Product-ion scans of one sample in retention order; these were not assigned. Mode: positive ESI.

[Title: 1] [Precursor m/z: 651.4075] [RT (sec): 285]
111.1101  71
117.8940  69
129.0599  90
135.1161  145
147.0685  76
153.0583  85
153.1280  999
154.0679  68
154.1312  161
171.1379  935
172.1449  96
193.0862  87
275.1119  172
296.2225  65

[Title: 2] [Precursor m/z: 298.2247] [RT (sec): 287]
158.0605  45
159.0698  999
160.0733  120
172.0777  934
173.0833  262
174.0867  33
184.0776  132
185.0829  59
186.0915  100
198.0925  74
199.0997  46
200.1058  30
210.0931  32
296.2036  167

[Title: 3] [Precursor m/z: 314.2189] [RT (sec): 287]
158.0592  291
159.0691  999
160.0740  262
162.0587  291
172.0767  480
174.0569  190
175.0661  367
183.0691  209
184.0775  624
186.0867  241
188.0763  239
198.0930  204
296.2064  200
312.2051  416

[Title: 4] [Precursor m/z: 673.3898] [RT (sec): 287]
111.0485  94
211.1301  157
263.0476  74
298.2225  94
315.1080  585
333.1175  160
357.1792  83
381.2665  537
382.2596  243
503.2495  183
527.3306  225
529.3224  191
671.3833  83
673.3812  999

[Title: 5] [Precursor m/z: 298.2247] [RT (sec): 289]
145.0517  59
158.0606  54
159.0690  871
160.0736  142
172.0780  999
173.0826  212
174.0816  59
175.0612  64
183.0687  52
184.0763  128
185.0829  114
186.0901  91
210.0942  106
296.2026  350

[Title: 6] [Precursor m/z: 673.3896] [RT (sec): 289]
124.9941  84
172.1478  96
315.1042  529
316.1219  84
333.1177  118
345.1872  113
381.2576  999
382.2577  149
415.2312  90
503.2409  411
527.3124  388
528.2957  82
536.6199  98
666.8040  87

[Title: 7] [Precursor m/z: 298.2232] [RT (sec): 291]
146.0578  101
159.0681  999
160.0704  93
172.0754  825
173.0843  258
183.0702  196
184.0759  516
185.0861  184
186.0853  114
198.0907  103
210.0943  442
211.0984  134
225.1174  100
296.2018  887

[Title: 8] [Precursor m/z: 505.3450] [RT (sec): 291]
107.0815  180
111.1222  46
115.0805  51
135.1181  553
153.1300  999
154.1311  139
162.0561  46
171.1395  382
171.8218  49
217.1468  49
240.9650  51
242.1537  56
349.2489  56

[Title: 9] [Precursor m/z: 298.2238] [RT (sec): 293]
159.0688  999
160.0785  186
172.0772  910
173.0812  205
183.0692  214
184.0774  437
185.0826  318
186.0899  331
196.0797  99
198.0955  125
199.0985  99
210.0887  97
211.0968  166
296.2069  242

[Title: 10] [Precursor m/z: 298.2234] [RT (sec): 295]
158.1051  78
159.0709  800
160.0771  152
168.0785  84
172.0785  999
173.0833  116
184.0771  919
185.0830  726
186.0906  429
188.0712  72
210.0927  217
242.1542  92
254.1515  68
296.2052  383

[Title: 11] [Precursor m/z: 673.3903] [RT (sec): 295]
204.0243  88
211.1287  231
212.1422  118
288.1932  96
305.0525  88
315.1059  958
333.1229  257
357.1978  96
381.2641  999
382.2664  315
503.2456  357
504.2531  103
527.3179  498
528.3187  88

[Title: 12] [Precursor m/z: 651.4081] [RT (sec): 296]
85.0306  55
111.0508  42
135.1181  220
147.0654  38
153.1291  999
154.1320  94
171.1403  676
172.1441  64
175.0790  33
189.1525  79
239.0919  125
257.1045  51
275.1146  88
293.1250  56

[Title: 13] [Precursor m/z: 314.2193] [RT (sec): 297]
146.0613  181
159.0698  148
160.0727  74
172.0780  121
173.0862  76
174.0541  126
175.0643  288
176.0693  59
185.0816  76
188.0745  174
189.0790  67
202.0885  71
312.2330  184
314.2154  999

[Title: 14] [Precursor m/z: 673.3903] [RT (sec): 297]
85.0307  97
211.1322  367
253.0658  64
315.1081  735
316.1101  73
333.1107  91
357.1904  75
381.2633  810
382.2625  126
503.2471  277
519.2102  60
527.3168  322
528.3372  133
673.3811  999

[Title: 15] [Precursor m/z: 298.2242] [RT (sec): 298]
158.0653  63
159.0710  391
168.0862  113
172.0798  218
173.0880  36
184.0771  315
185.0846  176
186.0916  54
198.0923  46
200.1000  44
210.0940  32
214.1075  37
296.2073  103
298.2198  999

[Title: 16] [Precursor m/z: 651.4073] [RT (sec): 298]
97.0651  57
129.0548  63
135.1180  351
153.0571  50
153.1292  999
154.1337  99
171.0657  82
171.1400  952
172.1404  64
189.1466  139
239.0965  100
257.1037  70
275.1110  58
293.1209  58

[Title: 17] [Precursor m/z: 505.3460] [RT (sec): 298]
71.0481  84
93.0699  45
95.0851  73
107.0884  80
109.1065  49
135.1176  457
136.1197  67
153.1278  999
154.1322  281
163.1539  51
171.1384  408
190.1487  64
293.1160  43
405.9726  56

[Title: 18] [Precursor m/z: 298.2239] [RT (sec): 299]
158.0623  62
159.0704  885
160.0760  163
168.0807  111
172.0766  613
173.0849  84
184.0773  999
185.0837  646
186.0932  161
196.0753  81
198.0940  156
199.0983  63
210.0947  58
296.2085  95

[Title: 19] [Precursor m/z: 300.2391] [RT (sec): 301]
159.0689  288
160.0761  40
168.0804  38
172.0771  226
173.0824  48
184.0775  310
185.0821  165
186.0877  63
198.0882  61
298.2189  999

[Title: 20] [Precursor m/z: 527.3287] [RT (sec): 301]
71.0532  161
167.0020  107
169.0477  134
186.8317  130
211.1292  812
212.1358  188
284.1494  115
357.1947  907
358.1912  145
373.2559  130
379.2451  119
381.2597  999
382.2808  161
391.1658  176

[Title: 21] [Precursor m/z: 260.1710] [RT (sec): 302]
130.0755  88
146.0614  219
147.0671  95
148.0752  102
174.0544  131
175.0642  999
176.0658  275
185.0847  69
186.0571  88
188.0739  328
189.0861  144
202.0894  69
214.1237  105
258.1462  249

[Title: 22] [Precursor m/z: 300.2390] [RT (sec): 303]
159.0687  519
160.0711  54
161.0759  29
168.0761  50
172.0760  415
173.0810  88
175.0594  25
184.0759  347
185.0849  362
186.0923  102
198.0888  26
199.0999  39
298.2172  999

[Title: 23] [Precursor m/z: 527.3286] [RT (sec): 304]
70.9405  70
169.0455  102
171.1362  85
173.1360  92
211.1300  646
245.0984  80
300.2259  77
301.1290  82
316.2063  77
339.1677  75
357.1854  999
358.1853  267
373.1329  147
381.2604  819

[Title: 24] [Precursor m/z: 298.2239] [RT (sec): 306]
158.0695  12
159.0702  255
160.0731  23
168.0871  42
169.0870  12
172.0769  131
173.0846  51
174.0851  15
182.0969  14
184.0768  293
185.0828  215
186.0928  106
198.0900  17
298.2198  999

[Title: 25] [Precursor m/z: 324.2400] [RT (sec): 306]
146.0580  173
156.0919  211
159.0735  519
172.0752  999
173.0848  346
179.0394  192
183.0721  442
184.0767  775
185.0850  237
186.0922  288
190.0352  269
198.0941  679
201.1032  186
215.0203  231

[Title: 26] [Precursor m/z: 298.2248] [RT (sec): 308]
159.0693  999
160.0750  54
168.0818  194
170.0643  40
172.0763  462
173.0833  72
174.0879  26
184.0770  846
185.0836  525
186.0906  151
198.0917  98
199.0979  31
200.1090  38
214.1271  26

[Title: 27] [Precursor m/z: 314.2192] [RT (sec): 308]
146.0625  279
159.0687  999
162.0574  485
172.0822  406
174.0528  288
175.0632  948
176.0701  178
186.0870  328
188.0729  579
189.0710  159
198.0969  244
200.0743  199
212.1014  129
312.2105  159

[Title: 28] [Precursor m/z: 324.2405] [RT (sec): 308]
159.0683  714
160.0761  443
168.0858  131
172.0758  999
173.0790  262
184.0787  671
185.0873  506
186.0923  372
187.0999  164
198.0929  754
199.0958  225
200.1024  191
210.0939  171
225.1175  154

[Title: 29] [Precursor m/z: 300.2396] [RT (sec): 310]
146.0603  25
159.0694  999
160.0739  130
168.0834  79
172.0768  487
173.0839  147
174.0901  25
175.0620  21
184.0765  249
185.0835  189
186.0949  123
187.0994  55
215.1275  21
298.2183  642

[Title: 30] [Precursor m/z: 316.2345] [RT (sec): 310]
146.0625  89
159.0689  999
160.0718  86
162.0589  88
172.0779  148
174.0597  82
175.0641  320
186.0926  109
188.0732  177
198.0892  81
199.1063  57
202.0892  86
214.1240  70
314.2134  721

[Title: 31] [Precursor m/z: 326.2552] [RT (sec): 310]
145.0431  48
158.0592  51
159.0704  335
160.0759  199
172.0765  643
173.0822  226
183.0681  142
184.0752  159
185.0837  175
186.0911  106
198.0943  527
199.0970  95
296.1897  45
324.2339  999

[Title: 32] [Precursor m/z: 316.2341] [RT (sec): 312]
146.0592  124
158.0610  103
159.0703  762
160.0730  320
162.0563  338
172.0796  258
174.0552  92
175.0642  524
186.0894  386
188.0690  148
189.0807  181
200.1046  92
202.0864  92
314.2140  999

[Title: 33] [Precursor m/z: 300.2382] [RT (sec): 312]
159.0701  607
160.0773  194
172.0730  700
173.0790  198
174.0786  135
175.0876  139
183.0704  97
184.0759  999
185.0792  278
186.0925  118
187.0588  122
214.0950  139
228.1095  114
298.2163  666

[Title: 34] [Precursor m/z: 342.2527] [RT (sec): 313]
142.0651  276
146.0583  383
159.0709  999
172.0759  653
173.0834  308
175.0651  371
186.0858  811
196.0723  352
197.0836  352
198.0899  258
240.2269  308
244.1421  239
252.1438  245
340.2274  748

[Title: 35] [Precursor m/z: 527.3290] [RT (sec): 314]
154.1312  66
169.0528  114
175.0197  79
187.0640  81
211.1352  560
212.1373  124
258.1601  81
287.1118  97
305.1300  93
316.2290  77
357.1871  875
381.2617  999
382.2691  227
509.3224  70

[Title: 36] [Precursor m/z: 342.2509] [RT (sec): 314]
131.0733  229
158.0591  238
159.0661  999
162.0562  336
172.0768  490
184.0804  387
185.0808  201
196.0823  243
198.0951  317
202.0895  182
210.0953  196
225.1176  219
238.1178  229
340.2303  415

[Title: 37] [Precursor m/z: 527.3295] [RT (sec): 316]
83.0498  97
153.1278  59
169.0460  156
209.0949  64
211.1296  663
212.1395  121
253.0953  64
281.1384  53
357.1886  999
358.1902  67
381.2628  875
382.2653  207
383.2694  54
409.2009  53

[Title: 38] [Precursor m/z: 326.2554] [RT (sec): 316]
158.0619  53
159.0713  332
160.0727  170
172.0776  773
173.0845  162
174.0849  53
182.0967  83
184.0768  375
185.0872  147
186.0916  96
190.0382  60
198.0925  453
199.1016  117
324.2342  999

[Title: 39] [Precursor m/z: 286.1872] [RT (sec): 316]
140.0511  49
146.0603  199
147.0686  57
159.0760  51
172.0779  46
175.0628  545
176.0722  85
184.0802  69
186.0553  999
187.0598  159
188.0690  209
201.0777  115
202.0917  72
264.7659  62

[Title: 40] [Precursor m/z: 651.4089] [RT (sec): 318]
111.0820  114
135.1174  164
147.1152  79
153.1269  999
154.1313  130
169.0595  79
171.1390  699
172.1396  183
189.1477  111
239.0903  152
293.1263  155
326.2524  104
330.2428  107
547.2739  89

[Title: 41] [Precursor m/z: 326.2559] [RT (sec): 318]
146.0633  47
159.0695  307
160.0741  188
172.0771  665
173.0834  138
183.0682  60
184.0766  219
185.0857  110
186.0947  46
190.0307  35
198.0922  299
199.0993  69
210.0918  52
324.2334  999

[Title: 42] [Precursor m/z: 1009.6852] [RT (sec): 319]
129.0534  30
135.1193  93
153.1292  509
154.1331  55
171.1397  999
172.1429  84
189.1506  275
239.0937  63
257.1001  27
275.1160  44
293.1265  73
341.2693  125
359.2826  156
360.2851  29

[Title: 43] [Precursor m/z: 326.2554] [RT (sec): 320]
159.0699  861
160.0741  394
172.0766  999
173.0810  336
174.0811  160
175.0632  117
184.0751  424
185.0829  256
186.0932  282
190.0343  123
198.0958  520
199.0966  101
225.1171  152
324.2358  637

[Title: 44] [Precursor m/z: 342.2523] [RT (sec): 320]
159.0701  999
162.0559  242
163.0655  189
172.0718  497
198.0951  284
200.1093  272
201.1207  313
211.0938  225
217.1089  201
240.2330  396
272.1696  189
324.2350  236
325.2227  260
340.2192  219

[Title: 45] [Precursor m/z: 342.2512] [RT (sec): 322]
159.0711  868
162.0559  346
172.0765  633
174.0594  202
175.0640  999
201.1117  183
210.0949  366
214.1311  300
226.1223  437
228.1395  222
244.1384  385
253.1457  268
324.2295  235
340.2381  196

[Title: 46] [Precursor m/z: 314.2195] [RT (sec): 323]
120.0418  166
170.0928  337
174.0594  268
175.0604  999
186.0598  337
188.0681  497
189.0858  206
198.1046  228
226.0840  217
228.1066  217
240.0948  183
244.1411  206
271.2031  171
312.2205  731

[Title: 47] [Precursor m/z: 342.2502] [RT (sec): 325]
96.0881  321
146.0579  243
158.0648  374
159.0693  999
160.0703  348
172.0756  313
175.0647  495
186.0894  739
188.0766  495
213.1178  261
240.2346  365
280.1562  278
283.1941  339
324.2386  374

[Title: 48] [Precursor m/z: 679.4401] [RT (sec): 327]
83.0850  230
129.0571  205
135.1139  120
153.1283  762
163.1487  336
171.0651  126
171.1420  766
181.1603  999
182.1671  139
199.1728  444
213.0747  159
239.0917  288
275.1107  120
293.1257  120

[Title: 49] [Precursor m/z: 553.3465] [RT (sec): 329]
169.0425  145
170.0498  171
187.0494  158
198.0952  149
203.0326  128
211.1321  995
212.1306  282
219.0197  132
263.0676  158
315.1301  141
357.1919  999
407.2741  956
408.2783  141
409.2836  397

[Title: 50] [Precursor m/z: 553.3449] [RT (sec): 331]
116.9821  136
169.0496  140
211.1334  531
216.8650  140
228.9490  102
241.2023  123
252.1530  132
289.0262  115
357.1851  999
358.2011  111
407.2773  893
408.2745  115
409.2884  208
551.3550  170

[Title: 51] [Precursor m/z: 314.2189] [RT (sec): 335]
84.0811  283
146.0609  515
174.0560  525
175.0638  999
186.0542  666
187.0633  373
188.0660  545
190.0779  242
198.0896  454
202.0895  343
212.1048  414
249.0558  323
256.1364  283
286.1730  353

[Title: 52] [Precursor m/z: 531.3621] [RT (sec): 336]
95.0870  121
97.0673  101
135.1180  378
137.1307  163
138.1344  78
153.1269  999
154.1320  130
155.1426  110
161.1336  452
163.1499  79
171.1398  376
172.1430  73
179.1428  502
181.1579  90

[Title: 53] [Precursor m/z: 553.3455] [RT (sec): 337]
169.0428  99
211.1308  999
237.1447  85
239.1674  79
263.0370  89
313.1053  91
357.1889  530
358.1887  121
359.1910  109
385.2197  235
407.2798  528
408.2768  95
409.2873  275
437.2131  75

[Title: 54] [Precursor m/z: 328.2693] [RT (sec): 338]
85.0187  82
120.0421  146
159.0717  185
160.0503  78
168.0747  89
172.0756  107
186.0957  87
186.2225  91
195.0751  68
234.9970  71
284.2034  71
326.2473  552
326.3713  71
328.2645  999

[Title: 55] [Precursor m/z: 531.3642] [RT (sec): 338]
97.1003  187
111.1097  140
135.1179  566
137.1325  259
153.1275  999
154.1259  129
155.1370  110
161.1327  348
163.1473  146
171.1382  475
179.1431  187
181.1559  225
199.1726  250
200.1732  155

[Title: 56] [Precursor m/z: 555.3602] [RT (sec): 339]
187.0585  119
211.1260  255
239.1667  136
313.0974  136
357.1904  611
358.1952  88
383.2045  100
385.2211  128
407.2838  176
408.2823  90
409.2957  999
410.2924  214
465.2523  143
553.3334  255

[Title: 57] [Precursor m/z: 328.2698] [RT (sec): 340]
114.9713  132
159.0689  796
160.0746  127
168.0874  141
172.0687  127
173.0775  146
175.0704  118
184.0818  358
186.0835  217
198.0977  137
200.0741  90
326.2505  999

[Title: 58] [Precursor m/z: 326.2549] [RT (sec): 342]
146.0270  114
159.0678  311
160.0824  96
162.0560  94
172.0762  250
177.0830  83
183.0698  94
184.0765  137
185.0808  162
186.0902  172
215.1321  76
227.1300  76
270.2176  89
326.2538  999

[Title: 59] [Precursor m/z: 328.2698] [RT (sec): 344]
159.0711  108
160.0721  78
172.0724  88
184.0773  49
185.0844  145
200.1100  31
203.0741  36
214.1205  46
217.0506  37
224.0000  39
270.1864  47
273.1489  34
326.2463  229
328.2650  999

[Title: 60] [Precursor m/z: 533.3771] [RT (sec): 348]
97.1000  92
107.0862  77
111.1178  57
121.1030  51
135.1185  199
153.1285  632
154.1276  101
163.1489  562
164.1502  123
171.1396  319
181.1597  999
182.1614  95
199.1725  386
200.1727  73

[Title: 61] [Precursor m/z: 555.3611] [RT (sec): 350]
130.0466  38
187.0616  107
203.0240  63
211.1307  517
212.1349  96
239.1658  224
253.1058  36
357.1903  425
358.2003  105
385.2181  152
386.2126  54
409.2936  999
410.2970  204
411.3112  39

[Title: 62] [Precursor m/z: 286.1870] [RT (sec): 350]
115.0191  115
146.0580  115
175.0647  712
176.0658  181
184.0719  109
186.0584  946
187.0629  155
188.0694  376
189.0776  195
200.0768  171
202.0874  234
228.1305  109
243.1170  145
286.1849  999

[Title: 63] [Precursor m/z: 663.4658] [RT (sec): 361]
147.1067  99
286.1717  113
308.1197  89
350.1056  92
383.1368  337
384.1317  124
439.2029  414
440.2059  202
495.2618  999
496.2775  213
551.3265  319
552.3331  266
553.3264  103
608.4186  89

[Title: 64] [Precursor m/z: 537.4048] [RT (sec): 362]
270.1863  96
366.3326  93
461.3297  86
535.3118  45
535.4246  77
537.4014  999

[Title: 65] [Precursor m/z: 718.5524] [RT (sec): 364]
97.1063  60
123.1204  60
192.0252  64
239.2412  125
265.2506  105
282.2770  97
308.3036  77
313.2784  50
314.2832  52
339.2808  46
565.8895  50
577.5159  999
578.5185  276
579.5299  72

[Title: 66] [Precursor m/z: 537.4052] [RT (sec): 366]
117.0171  79
258.1609  124
280.0611  141
309.2755  65
369.2199  168
519.8204  76
534.8010  48
535.3715  117
537.3980  999

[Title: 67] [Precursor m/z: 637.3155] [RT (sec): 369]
145.0201  83
147.1178  189
161.1328  103
239.0410  120
337.0197  747
372.1123  73
393.0944  332
413.0399  80
467.5392  93
525.1804  335
581.2454  999
582.2565  272
583.2656  76
633.4603  76

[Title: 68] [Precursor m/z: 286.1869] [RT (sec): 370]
146.0609  82
147.0685  91
161.0837  62
174.0595  100
175.0630  438
176.0630  114
184.0714  66
186.0566  999
188.0700  290
190.0775  57
199.0652  59
200.0771  130
201.0787  84
202.0814  146

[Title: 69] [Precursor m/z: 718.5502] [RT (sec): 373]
71.0908  78
95.0848  73
109.0958  68
165.1621  116
240.2531  73
265.2554  71
282.2830  104
308.2998  124
313.2811  126
322.2758  81
339.2916  170
577.5168  999
578.5222  511
579.5178  131

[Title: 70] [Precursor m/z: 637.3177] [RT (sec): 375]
91.0579  51
147.1157  73
239.0495  109
337.0275  540
338.0231  43
393.0875  444
394.0959  84
413.0531  54
469.1196  48
525.1882  279
526.2019  55
581.2433  999
582.2480  214
637.3087  190

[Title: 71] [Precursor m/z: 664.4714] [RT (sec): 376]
303.1409  119
327.0836  267
363.1792  115
383.1441  267
384.1448  132
439.2048  538
440.2007  142
495.2729  524
496.2698  221
551.3300  999
552.3359  313
553.3391  122
607.3970  181
608.3965  250

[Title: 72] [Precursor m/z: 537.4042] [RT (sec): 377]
193.2371  44
354.1264  69
370.2092  50
537.3986  999

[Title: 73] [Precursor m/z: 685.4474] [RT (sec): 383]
339.2220  567
353.3112  567
380.2340  540
384.1341  675
396.2454  999
436.4057  621
439.1837  783
440.2354  594
496.2610  621
552.3258  540
607.3940  594
608.4062  648

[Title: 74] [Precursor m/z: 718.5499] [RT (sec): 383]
57.0719  72
85.1026  80
93.0698  58
150.1379  75
196.1808  66
239.2668  125
265.2552  138
282.2761  133
313.2783  133
345.3064  91
575.5427  64
577.5238  999
578.5201  470
579.5441  160

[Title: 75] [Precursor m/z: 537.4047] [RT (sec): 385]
95.0851  702
97.1031  918
135.1177  756
149.1479  756
167.1427  729
225.0512  648
260.1545  702
265.2571  648
312.1290  675
360.2218  702
369.2109  567
464.9388  621
496.2950  999
535.4706  621

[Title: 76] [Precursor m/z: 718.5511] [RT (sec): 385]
83.0907  91
95.0865  93
109.1018  90
137.1329  91
143.1536  67
239.2395  132
265.2624  114
282.2826  151
321.2824  86
339.2963  86
454.2979  74
577.5220  999
578.5241  350
579.5302  90

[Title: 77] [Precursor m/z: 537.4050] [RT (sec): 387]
96.0881  43
121.0989  77
181.1606  47
248.2519  72
255.2397  43
257.2394  51
260.1816  45
284.2787  43
302.2091  49
323.2381  40
496.3030  40
537.3983  999

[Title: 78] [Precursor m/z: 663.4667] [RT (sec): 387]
327.0698  76
333.9875  110
383.1406  255
411.4350  117
439.2008  774
440.2158  220
495.2619  999
496.2681  282
533.6570  71
551.3276  572
552.3304  448
595.5761  87
607.3962  358
608.3847  140

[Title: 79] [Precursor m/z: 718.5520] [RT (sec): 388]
85.1069  72
97.1029  66
149.1320  156
151.1469  68
155.1458  64
222.2294  66
239.2398  119
282.2834  150
308.3030  152
313.2813  68
339.2785  94
577.5163  999
578.5178  357
579.5273  94

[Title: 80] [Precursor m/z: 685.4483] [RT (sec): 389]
384.1465  26
401.2216  28
418.2116  40
538.2042  19
551.3525  24
552.3407  30
553.3448  38
617.4570  26
647.7205  43
685.4382  999

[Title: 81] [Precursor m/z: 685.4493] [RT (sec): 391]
163.1454  930
328.0921  895
354.1861  826
362.7781  723
383.1725  689
439.1850  551
444.2427  758
495.2530  654
496.3884  689
517.3084  861
552.3479  551
665.4396  999
666.4594  654
670.3647  689

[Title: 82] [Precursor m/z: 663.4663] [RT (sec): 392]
289.0091  93
307.1153  101
383.1411  330
417.2083  86
439.2031  649
440.1983  237
441.2148  123
495.2631  999
496.2758  194
551.3283  762
552.3310  398
553.3256  83
607.3896  300
661.4995  123

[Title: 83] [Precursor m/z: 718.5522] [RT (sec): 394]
83.0903  94
125.1293  80
149.1394  77
165.1619  72
222.2288  83
265.2537  223
282.2718  85
339.2910  105
407.3328  85
577.5220  999
578.5219  336
579.5123  118
604.3323  124
714.4656  74

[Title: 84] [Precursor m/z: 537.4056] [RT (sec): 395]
369.2227  113
537.3986  999

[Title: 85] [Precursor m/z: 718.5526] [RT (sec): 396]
93.0694  82
135.1169  73
139.1322  71
167.0841  71
216.0582  68
239.2356  68
265.2565  148
266.2609  68
282.2845  108
313.2768  82
535.2907  71
551.3351  80
577.5186  999
578.5241  261

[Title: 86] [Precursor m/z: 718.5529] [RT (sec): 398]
71.0961  75
151.1465  46
219.0572  54
247.2420  48
260.1768  56
263.2639  56
265.2584  121
282.2826  58
313.2614  60
419.2403  56
540.3609  46
577.5168  999
578.5167  298
675.2305  50

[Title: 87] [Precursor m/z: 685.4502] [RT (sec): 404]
300.1735  714
440.2030  856
495.2756  999
496.2752  892
497.2975  892
609.4127  785
683.5246  571

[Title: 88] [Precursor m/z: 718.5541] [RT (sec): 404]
109.1063  79
123.1201  89
163.1534  105
179.1757  86
239.2325  111
266.7506  82
282.2775  257
308.3000  238
339.2866  89
563.6464  114
576.5053  140
577.5159  999
578.5293  393
579.5289  197

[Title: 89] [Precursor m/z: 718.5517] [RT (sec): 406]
93.0693  60
127.1479  64
131.0948  51
239.2185  62
265.2535  80
266.2713  49
282.2717  62
313.2721  121
314.2916  53
354.3047  72
393.2929  51
576.5229  58
577.5144  999
578.5253  208

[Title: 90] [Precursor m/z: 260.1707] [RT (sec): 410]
103.0443  90
119.0732  87
130.0608  67
131.0804  53
146.0614  84
147.0681  278
162.0560  65
175.0626  999
176.0659  123
177.0744  98
186.0634  76
188.0685  166
200.1098  59
258.1476  65

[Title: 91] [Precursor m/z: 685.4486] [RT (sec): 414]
121.0987  561
226.9668  328
286.2591  589
299.0922  328
307.2599  301
321.2126  438
333.0809  479
335.0550  438
355.2899  342
405.0983  356
551.2914  328
643.2972  999
645.3367  301
683.4175  493

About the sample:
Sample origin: Pseudomonas aeruginosa
Mass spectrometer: microTOF LC
This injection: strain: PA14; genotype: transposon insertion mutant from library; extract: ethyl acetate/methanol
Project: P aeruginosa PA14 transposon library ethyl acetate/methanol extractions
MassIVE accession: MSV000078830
